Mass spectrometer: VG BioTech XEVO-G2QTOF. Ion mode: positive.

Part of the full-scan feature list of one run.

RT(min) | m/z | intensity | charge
2.42 | 369.995 | 6.2e2 | -
2.42 | 221.117 | 6.1e2 | -
2.43 | 659.165 | 7.7e2 | -
2.43 | 164.068 | 5.5e2 | -
2.43 | 177.054 | 8.3e2 | -
2.44 | 164.070 | 7.3e2 | -
2.44 | 337.138 | 1.5e3 | -
2.45 | 283.168 | 6.4e2 | -
2.45 | 675.160 | 5.6e2 | -
2.45 | 692.165 | 1.2e3 | -
2.46 | 141.958 | 5.9e2 | -
2.46 | 692.152 | 9.4e2 | -
2.46 | 662.171 | 7.3e2 | -
2.46 | 186.956 | 5.9e2 | -
2.46 | 372.221 | 5.8e2 | -
2.47 | 659.159 | 1.5e3 | -
2.47 | 517.134 | 7.5e2 | -
2.47 | 163.038 | 8.6e2 | -
2.47 | 355.107 | 6.5e2 | -
2.47 | 365.121 | 6.0e2 | -
2.48 | 355.102 | 6.2e2 | -
2.48 | 274.104 | 6.1e2 | -
2.48 | 674.151 | 1.4e3 | -
2.48 | 676.159 | 6.0e2 | -
2.49 | 158.961 | 1.9e3 | -
2.49 | 530.188 | 6.0e2 | -
2.50 | 659.162 | 1.6e3 | -
2.50 | 530.191 | 5.9e2 | -
2.50 | 692.153 | 5.7e2 | -
2.50 | 517.133 | 7.8e2 | -
2.50 | 709.194 | 5.8e2 | -
2.50 | 158.118 | 5.5e2 | -
2.50 | 676.244 | 1.5e3 | 1
2.51 | 186.956 | 5.7e2 | -
2.51 | 158.117 | 5.8e2 | -
2.51 | 515.118 | 7.5e2 | -
2.51 | 171.099 | 5.6e2 | -
2.52 | 158.002 | 5.8e2 | -
2.52 | 397.197 | 1.1e3 | 1
2.53 | 692.167 | 8.5e2 | -
2.53 | 477.222 | 6.1e2 | 1
2.54 | 659.152 | 6.7e2 | -
2.54 | 232.154 | 1.2e3 | 1
2.54 | 402.211 | 8.5e2 | 1
2.55 | 240.159 | 1.3e3 | -
2.55 | 674.149 | 8.6e2 | -
2.55 | 660.153 | 8.1e2 | -
2.55 | 547.194 | 6.4e2 | 1
2.56 | 449.143 | 7.4e2 | -
2.57 | 281.099 | 1.3e3 | -
2.57 | 235.143 | 8.0e2 | -
2.57 | 418.250 | 8.8e2 | -
2.57 | 199.060 | 5.7e2 | -
2.57 | 659.155 | 5.5e2 | -
2.57 | 181.106 | 6.4e2 | -
2.58 | 418.243 | 1.5e3 | -
2.58 | 235.146 | 6.9e2 | -
2.58 | 135.101 | 6.2e2 | -
2.58 | 692.170 | 5.9e2 | -
2.58 | 342.212 | 1.1e3 | 1
2.58 | 335.112 | 9.8e2 | -
2.58 | 235.143 | 7.4e2 | -
2.58 | 204.032 | 5.6e2 | -
2.59 | 335.105 | 7.8e2 | -
2.59 | 674.142 | 5.6e2 | -
2.60 | 709.187 | 9.2e2 | -
2.60 | 515.117 | 1.0e3 | 1
2.61 | 281.100 | 6.8e2 | -
2.63 | 517.134 | 8.5e2 | -
2.63 | 705.165 | 5.8e2 | -
2.63 | 239.093 | 8.1e2 | -
2.63 | 691.191 | 5.7e2 | -
2.64 | 224.128 | 9.2e2 | -
2.64 | 182.116 | 8.4e2 | -
2.65 | 137.059 | 6.4e2 | -
2.65 | 515.120 | 1.4e3 | 1
2.65 | 660.252 | 1.4e3 | -
2.65 | 705.177 | 6.0e2 | -
2.66 | 658.165 | 6.5e2 | -
2.66 | 179.034 | 1.2e3 | -
2.66 | 710.195 | 6.8e2 | -
2.66 | 705.167 | 5.5e2 | -
2.67 | 193.133 | 1.7e3 | -
2.67 | 181.049 | 1.3e3 | -
2.68 | 408.008 | 6.1e2 | -
2.68 | 325.089 | 7.4e2 | -
2.68 | 239.095 | 1.7e3 | -
2.68 | 353.087 | 1.4e3 | 1
2.68 | 165.046 | 1.0e3 | -
2.69 | 248.128 | 7.0e2 | -
2.69 | 328.119 | 5.5e2 | -
2.70 | 393.060 | 1.4e3 | -
2.70 | 1116.193 | 6.6e2 | -
2.70 | 335.080 | 6.6e2 | 1
2.70 | 762.112 | 6.8e2 | -
2.70 | 709.186 | 6.6e2 | -
2.70 | 354.093 | 7.4e2 | -
2.70 | 267.164 | 5.6e2 | -
2.71 | 434.148 | 6.5e2 | -
2.71 | 145.028 | 7.2e2 | -
2.71 | 707.186 | 6.8e2 | -
2.71 | 325.092 | 1.1e3 | -
2.71 | 287.117 | 1.2e3 | -
2.72 | 393.051 | 5.9e2 | -
2.72 | 328.121 | 7.9e2 | -
2.73 | 691.199 | 1.1e3 | -
2.74 | 691.177 | 9.7e2 | -
2.74 | 132.044 | 1.3e3 | -
2.74 | 710.200 | 6.5e2 | -
2.75 | 692.178 | 9.1e2 | -
2.76 | 346.135 | 1.1e3 | -
2.76 | 707.184 | 8.0e2 | -
2.76 | 517.134 | 8.2e2 | -
2.76 | 661.173 | 9.4e2 | -
2.76 | 145.050 | 6.6e2 | -
2.77 | 658.156 | 1.6e3 | -
2.77 | 196.097 | 1.2e3 | -
2.77 | 659.159 | 6.1e2 | -
2.77 | 206.102 | 1.3e3 | -
2.78 | 674.154 | 7.7e2 | -
2.79 | 658.157 | 1.8e3 | -
2.80 | 146.060 | 1.8e3 | 1
2.80 | 574.267 | 1.2e3 | 1
2.80 | 159.092 | 1.0e3 | -
2.81 | 913.291 | 1.5e3 | -
2.81 | 207.103 | 5.5e2 | -
2.81 | 659.160 | 6.6e2 | -
2.81 | 281.100 | 6.6e2 | -
2.81 | 911.263 | 5.9e2 | -
2.81 | 914.293 | 8.5e2 | -
2.82 | 413.143 | 9.0e2 | -
2.82 | 105.069 | 7.2e2 | -
2.82 | 153.110 | 1.7e3 | 1
2.83 | 914.302 | 6.1e2 | -
2.83 | 692.190 | 9.6e2 | -
2.83 | 860.296 | 8.1e2 | -
2.83 | 512.249 | 5.9e2 | -
2.83 | 860.315 | 5.7e2 | -
2.84 | 674.145 | 7.8e2 | -
2.84 | 692.200 | 8.0e2 | 1
2.84 | 341.086 | 6.6e2 | -
2.84 | 302.126 | 6.2e2 | -
2.84 | 447.123 | 6.5e2 | -
2.85 | 179.034 | 1.8e3 | 1
2.86 | 447.115 | 8.3e2 | -
2.86 | 418.244 | 8.2e2 | 1
2.87 | 693.198 | 8.4e2 | -
2.87 | 295.058 | 7.1e2 | -
2.87 | 514.194 | 1.7e3 | -
2.87 | 181.090 | 6.0e2 | -
2.87 | 707.185 | 1.8e3 | -
2.87 | 515.121 | 1.6e3 | -
2.87 | 705.165 | 8.5e2 | -
2.87 | 692.210 | 5.6e2 | -
2.87 | 550.287 | 5.6e2 | -
2.88 | 181.086 | 1.1e3 | -
2.88 | 710.202 | 1.5e3 | 1
2.88 | 320.152 | 9.5e2 | -
2.88 | 775.209 | 6.2e2 | -
2.88 | 242.137 | 5.8e2 | -
2.89 | 177.055 | 8.8e2 | 1
2.89 | 693.194 | 7.6e2 | 1
2.89 | 295.059 | 8.2e2 | -
2.89 | 514.202 | 5.9e2 | -
2.90 | 692.204 | 7.2e2 | -
2.90 | 517.140 | 5.7e2 | -
2.90 | 242.144 | 5.5e2 | -
2.91 | 217.158 | 1.0e3 | -
2.91 | 235.168 | 9.4e2 | -
2.91 | 177.128 | 6.0e2 | -
2.91 | 181.083 | 7.9e2 | -
2.91 | 189.163 | 6.7e2 | -
2.92 | 515.188 | 6.1e2 | -
2.92 | 466.135 | 7.1e2 | -
2.92 | 705.173 | 5.8e2 | -
2.93 | 137.059 | 1.4e3 | -
2.93 | 776.214 | 5.5e2 | -
2.94 | 465.104 | 1.6e3 | -
2.94 | 466.130 | 1.4e3 | -
2.94 | 515.196 | 8.8e2 | -
2.94 | 130.965 | 7.3e2 | -
2.94 | 183.065 | 7.2e2 | -
2.95 | 515.113 | 6.1e2 | -
2.95 | 611.156 | 6.5e2 | -
2.95 | 775.231 | 1.4e3 | -
2.96 | 658.164 | 7.0e2 | -
2.96 | 235.143 | 1.6e3 | -
2.96 | 205.122 | 9.4e2 | -
2.96 | 158.002 | 5.6e2 | -
2.96 | 709.200 | 1.2e3 | -
2.97 | 181.085 | 5.8e2 | -
2.97 | 658.156 | 6.7e2 | -
2.98 | 774.209 | 1.2e3 | 1
2.99 | 387.196 | 6.5e2 | -
2.99 | 158.961 | 1.6e3 | -
3.00 | 493.211 | 6.1e2 | -
3.00 | 387.202 | 9.6e2 | -
3.00 | 660.173 | 7.4e2 | -
3.01 | 544.204 | 1.3e3 | -
3.01 | 225.149 | 6.6e2 | -
3.01 | 177.053 | 6.2e2 | -
3.01 | 387.196 | 6.4e2 | -
3.01 | 222.074 | 5.5e2 | -
3.03 | 318.155 | 8.6e2 | -
3.03 | 691.179 | 7.5e2 | -
3.03 | 660.177 | 6.0e2 | -
3.03 | 209.153 | 1.2e3 | -
3.03 | 493.217 | 1.0e3 | -
3.03 | 450.103 | 9.1e2 | -
3.04 | 760.221 | 8.5e2 | -
3.04 | 595.166 | 1.8e3 | -
3.04 | 151.075 | 1.4e3 | -
3.04 | 450.121 | 6.3e2 | 1
3.05 | 691.186 | 7.8e2 | -
3.05 | 130.158 | 5.6e2 | -
3.05 | 144.080 | 5.5e2 | -
3.05 | 165.054 | 5.8e2 | -
3.05 | 443.218 | 5.9e2 | -
3.05 | 148.046 | 5.8e2 | -
3.06 | 891.503 | 6.6e2 | -
3.06 | 443.230 | 6.2e2 | -
3.07 | 370.169 | 8.0e2 | -
3.07 | 370.178 | 6.1e2 | -
3.08 | 393.058 | 1.8e3 | 1
3.08 | 191.143 | 1.2e3 | -
3.08 | 354.095 | 8.3e2 | -
3.08 | 400.157 | 6.6e2 | -
3.08 | 559.111 | 1.7e3 | 1
3.08 | 145.028 | 6.7e2 | -
3.08 | 370.164 | 7.5e2 | -
3.08 | 337.089 | 5.6e2 | -
3.08 | 145.086 | 1.5e3 | -
3.08 | 499.198 | 6.2e2 | -
3.09 | 173.132 | 1.1e3 | -
3.09 | 131.069 | 6.6e2 | -
3.09 | 454.018 | 5.9e2 | -
3.09 | 559.612 | 9.9e2 | -
3.09 | 165.046 | 8.6e2 | -
3.09 | 191.090 | 6.4e2 | -
3.09 | 498.196 | 1.9e3 | -
3.09 | 658.160 | 6.8e2 | -
3.09 | 337.098 | 6.1e2 | -
3.09 | 191.092 | 7.2e2 | -
3.10 | 181.049 | 8.7e2 | -
3.10 | 179.033 | 5.6e2 | -
3.10 | 353.196 | 5.6e2 | -
3.11 | 145.085 | 1.2e3 | 1
3.11 | 209.151 | 6.9e2 | -
3.11 | 127.075 | 5.5e2 | -
3.12 | 709.199 | 8.4e2 | -
3.12 | 361.094 | 7.4e2 | -
3.12 | 165.054 | 6.0e2 | -
3.13 | 675.193 | 6.1e2 | -
3.15 | 426.233 | 8.4e2 | -
3.15 | 419.131 | 7.6e2 | 1
3.15 | 427.162 | 5.8e2 | -
3.15 | 211.096 | 1.0e3 | -
3.16 | 595.167 | 1.3e3 | 1
3.16 | 318.136 | 9.2e2 | -
3.17 | 197.116 | 6.6e2 | -
3.17 | 654.248 | 6.6e2 | -
3.17 | 612.152 | 6.0e2 | -
3.18 | 209.154 | 9.9e2 | -
3.18 | 227.164 | 9.0e2 | -
3.18 | 473.251 | 5.7e2 | -
3.18 | 402.185 | 7.1e2 | 2
3.19 | 654.256 | 1.6e3 | 1
3.19 | 787.230 | 1.1e3 | -
3.19 | 209.118 | 6.7e2 | -
3.19 | 362.118 | 6.1e2 | -
3.19 | 472.243 | 1.6e3 | -
3.20 | 407.068 | 6.0e2 | 1
3.20 | 449.116 | 5.6e2 | -
3.20 | 787.229 | 9.6e2 | 1
3.21 | 640.277 | 1.5e3 | -
3.21 | 209.116 | 8.9e2 | -
3.21 | 787.219 | 8.6e2 | -
3.21 | 145.028 | 9.8e2 | -
3.22 | 440.146 | 6.8e2 | -
3.23 | 368.110 | 9.0e2 | -
3.23 | 301.129 | 6.7e2 | -
3.23 | 407.075 | 1.3e3 | -
3.23 | 222.075 | 7.9e2 | -
3.23 | 368.104 | 6.2e2 | -
3.24 | 642.292 | 8.6e2 | -
3.24 | 607.277 | 5.8e2 | -
3.25 | 450.222 | 6.5e2 | -
3.25 | 606.272 | 1.5e3 | -
3.25 | 301.130 | 8.8e2 | -
3.25 | 449.222 | 1.0e3 | -
3.25 | 606.284 | 1.0e3 | -
3.25 | 457.078 | 9.6e2 | -
3.26 | 264.123 | 6.2e2 | -
3.26 | 446.203 | 5.8e2 | -
3.26 | 425.132 | 6.7e2 | -
3.26 | 589.194 | 6.5e2 | 1
3.26 | 180.100 | 1.1e3 | 1
3.26 | 1027.424 | 9.7e2 | -
3.26 | 632.198 | 8.9e2 | 2
3.26 | 638.246 | 6.8e2 | -
3.26 | 271.117 | 6.7e2 | -
3.27 | 858.223 | 1.2e3 | 1
3.27 | 205.085 | 9.7e2 | -
3.27 | 430.120 | 5.8e2 | 2
3.27 | 456.070 | 1.8e3 | -
3.27 | 325.136 | 1.4e3 | -
3.27 | 247.081 | 1.1e3 | 1
3.27 | 174.076 | 6.6e2 | -
3.27 | 535.203 | 1.6e3 | -
3.27 | 97.028 | 1.6e3 | -
3.27 | 697.253 | 1.4e3 | 1
3.27 | 832.272 | 1.3e3 | 2
3.27 | 443.121 | 1.1e3 | -
3.27 | 211.060 | 8.8e2 | -
3.27 | 425.141 | 8.5e2 | -
3.27 | 457.154 | 7.9e2 | -
3.27 | 631.196 | 1.6e3 | 2
3.27 | 241.070 | 1.4e3 | -
3.27 | 115.038 | 1.0e3 | -
3.27 | 565.214 | 7.1e2 | 1
3.27 | 253.107 | 6.6e2 | -
3.27 | 91.054 | 6.4e2 | -
3.27 | 1033.346 | 6.2e2 | 2
3.27 | 277.092 | 8.7e2 | -
3.27 | 85.028 | 6.9e2 | -
3.28 | 145.049 | 1.3e3 | 1
3.28 | 589.199 | 9.9e2 | -
3.28 | 822.343 | 5.6e2 | -
3.28 | 133.049 | 1.3e3 | -
3.28 | 127.038 | 1.2e3 | -
3.28 | 805.316 | 1.1e3 | -
3.28 | 443.115 | 8.6e2 | -
3.28 | 442.119 | 1.9e3 | -
3.28 | 163.060 | 1.3e3 | -
3.28 | 223.060 | 7.5e2 | -
3.28 | 606.263 | 5.6e2 | -
3.28 | 229.071 | 7.4e2 | -
3.28 | 206.084 | 6.1e2 | -
3.28 | 296.104 | 9.0e2 | -
3.29 | 422.136 | 5.7e2 | -
3.29 | 1040.407 | 9.0e2 | -
3.30 | 140.070 | 7.6e2 | -
3.30 | 1028.437 | 5.9e2 | -
3.30 | 620.260 | 5.5e2 | -
3.30 | 757.217 | 5.8e2 | -
3.30 | 206.081 | 1.0e3 | 1
3.30 | 1042.438 | 9.5e2 | -
3.30 | 273.180 | 1.1e3 | -
3.31 | 302.123 | 1.3e3 | -
3.31 | 182.080 | 1.6e3 | 1
3.31 | 620.242 | 6.7e2 | -
3.31 | 1042.427 | 1.4e3 | 1
3.31 | 627.306 | 5.7e2 | -
3.31 | 639.264 | 9.5e2 | -
3.31 | 624.274 | 9.3e2 | -
3.31 | 642.286 | 8.7e2 | -
3.32 | 620.251 | 1.1e3 | -
3.32 | 472.239 | 6.6e2 | -
3.32 | 1028.463 | 6.0e2 | -
3.32 | 209.117 | 9.7e2 | -
3.32 | 641.301 | 8.5e2 | -
3.32 | 427.141 | 6.7e2 | -
3.33 | 609.292 | 7.0e2 | -
3.33 | 207.065 | 1.2e3 | -
3.33 | 227.128 | 1.3e3 | 1
3.33 | 289.080 | 6.4e2 | -
3.34 | 420.183 | 6.5e2 | -
3.34 | 261.086 | 6.3e2 | -
3.34 | 130.965 | 5.6e2 | -
3.34 | 178.057 | 1.0e3 | -
3.35 | 623.274 | 5.8e2 | -
3.35 | 481.186 | 6.3e2 | -
3.35 | 642.286 | 6.4e2 | -
3.36 | 198.120 | 1.0e3 | -
3.36 | 133.102 | 8.7e2 | -
3.36 | 227.130 | 6.8e2 | -
3.36 | 608.272 | 7.3e2 | -
3.36 | 137.059 | 1.4e3 | -
3.37 | 133.100 | 9.4e2 | -
3.38 | 422.198 | 1.4e3 | -
3.38 | 174.136 | 5.8e2 | -
3.38 | 626.301 | 1.3e3 | -
3.38 | 1000.471 | 9.6e2 | -
3.38 | 519.242 | 6.7e2 | -
3.39 | 427.170 | 1.4e3 | -
3.39 | 1000.438 | 1.1e3 | -
3.39 | 1001.455 | 5.6e2 | -
3.39 | 978.368 | 5.9e2 | 1
3.39 | 434.271 | 8.3e2 | -
3.39 | 1012.495 | 7.5e2 | -
3.40 | 608.278 | 1.9e3 | -
3.40 | 227.164 | 1.8e3 | -
3.40 | 167.142 | 1.5e3 | -
3.40 | 210.156 | 1.9e3 | -
3.40 | 626.293 | 1.7e3 | 1
3.40 | 164.041 | 8.4e2 | -
3.40 | 353.084 | 7.0e2 | -
3.40 | 147.116 | 6.2e2 | -
3.40 | 355.096 | 5.6e2 | -
3.41 | 151.111 | 1.1e3 | -
